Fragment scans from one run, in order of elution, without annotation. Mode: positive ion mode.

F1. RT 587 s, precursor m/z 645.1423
strong (>30%): 447.2913 215.1466 563.3784 621.4146 186.1242 117.0914 409.2645 267.1766 438.2893 389.2511 505.3347 247.8295 380.2448 175.1350 273.1870 467.3074 99.0811 325.2198 643.4855 248.1649 305.8752 409.7598 496.8305 496.3280
medium (5-30%): 81.0311 306.2055 233.1770 438.7937 286.8598 244.1651 448.2946 641.9354 331.2102 603.4044

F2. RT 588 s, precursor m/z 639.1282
strong (>30%): 175.1336 389.2503 357.2794 409.2700 267.1780 380.2435 117.0904 563.3793 467.3112 496.3308 81.0318 496.8307 505.3276 186.1226 447.2922 215.1460 157.1048 621.4251 99.0799 233.1763 438.2819 525.3521 101.0958 247.8298 115.0737 313.2024 438.7854 87.0438 273.1874 337.1018 380.7479 351.2228 302.2070
medium (5-30%): 409.7701 287.1934 637.4458

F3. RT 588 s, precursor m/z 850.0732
strong (>30%): 850.0796 847.5958 679.5308
medium (5-30%): 847.0989 680.5358 87.0461 848.0977 157.1231 678.5060 681.5378 827.0686 846.5851 826.5697 846.0833 487.3227 805.5175 397.2778 784.5388 215.1460 675.9871 322.2261
weak (<5%): 682.5441 845.6472 175.1396 847.6804 827.5631 424.1556 569.3477 797.5397 99.0798 337.0990 120.8464 846.0464 762.5020 371.2347 411.3809

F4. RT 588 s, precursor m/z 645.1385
strong (>30%): 117.0903 305.8707 267.1768 447.2926 505.3321 325.2185 621.4203 389.2515 563.3723 215.1436 380.2436 186.1245 467.3101 99.0795 331.2130 233.1750 313.1991 273.1864 380.7459 247.8288 643.4885 409.2699 81.0312 409.7740 115.0768 438.2896 622.4200 248.1620 438.7912 448.2950 641.9316

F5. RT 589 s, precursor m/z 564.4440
strong (>30%): 564.4423 561.3282
medium (5-30%): 310.3110 282.2800 562.3296 561.4200 283.2818 561.5242 562.4865
weak (<5%): 337.1027 546.5285 311.3021 544.5329 546.7479 309.3247 311.1653 547.5931 562.4077 560.3722 186.1248 283.2629 261.1104 534.3881 550.1758 223.2109 312.1419 375.0248 107.0753 115.9609 520.3793 159.1417 208.1006 123.1125 247.0949 516.3177 562.2720

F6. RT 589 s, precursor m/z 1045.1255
strong (>30%): 960.6689 961.1675 961.6738
medium (5-30%): 962.1702 959.6423 960.1458 962.6733

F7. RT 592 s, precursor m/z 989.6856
strong (>30%): 989.6866
medium (5-30%): 987.7151 987.1958 986.1945 986.6951 960.6673 175.1339
weak (<5%): 911.6487 563.3909 737.4977 621.4158 795.5404 796.5524 980.9166 853.5900 938.9731 961.6686 291.2173 901.5747 961.1732 337.0984 679.4578 447.2946 195.1465 959.6551 947.4075 987.4366 902.6038 985.7191 473.0817 581.3213 873.0350 87.0434 445.2701 560.5136 987.5176

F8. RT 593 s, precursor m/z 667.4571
strong (>30%): 667.4561
medium (5-30%): 499.3748 267.1786 175.1346 365.1336 665.8040 99.0815 215.1430 117.0932 186.1229 285.8526 664.4792 447.2937
weak (<5%): 661.4553 273.1786 660.4666 665.4707 185.1152 363.9203 331.7334 438.2978 248.1661 445.2731

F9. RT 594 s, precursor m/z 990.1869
strong (>30%): 990.1884 988.6755
medium (5-30%): 987.2038 987.7086 988.2047
weak (<5%): 986.6804 337.1062 679.4620 737.5061 986.7259 215.1487 795.5345 986.2194 505.3387 969.6701 157.1218 117.0917 175.1343 853.6110 911.6142 87.0418 233.1740 447.2977 909.6088 962.6735 389.2555 418.7963 267.9707 987.9929 353.2096 371.2444 564.3964 621.4210 680.4790 961.6804 667.1700

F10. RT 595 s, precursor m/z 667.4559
strong (>30%): 667.4558
medium (5-30%): 117.0906 175.1326
weak (<5%): 186.1253 215.1453 665.4765 244.1637 665.8090 325.2206 81.0314 365.1370 305.8722 99.0782 621.4222 273.1823 665.5234 467.3188 665.1268 101.0968 115.0753 331.2346 233.1786 409.2645 286.8587 664.4763 267.1719 157.1236 247.1570 660.4700 503.3234 496.3326

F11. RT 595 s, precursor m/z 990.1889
strong (>30%): 990.1917
medium (5-30%): 988.6801 987.7103 987.2164 988.2087 986.1910
weak (<5%): 117.0894 621.4270 795.5519 986.7072 505.3395 737.5114 99.0825 679.4583 157.1018 970.6605 738.5072 796.5396 87.0454 157.1245 503.3223 911.6364 337.0973 960.1484 969.6843 389.2575 988.3184 429.2779 447.2902 186.1256 735.4886 987.0428 81.0294 371.2337 910.6369 427.3222

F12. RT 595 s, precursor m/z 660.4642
strong (>30%): 657.4405 657.7770 658.1109 99.0799 186.1252 244.1666 447.2930 658.4468 247.8305 657.5010 175.1333 621.4227 117.0908
medium (5-30%): 438.2894 81.0317 331.1938 496.3295 467.8144 157.1218 658.5151 273.1861 525.8499 101.0981 371.2432 658.7642 351.2269 437.2892 553.3675 306.2007 563.3788 215.1469 228.8192 409.2716 247.1586 439.1985 656.7451

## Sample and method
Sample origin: Homo sapiens
MS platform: maXis
Material: feces
Title: Danone fermentation study
Repository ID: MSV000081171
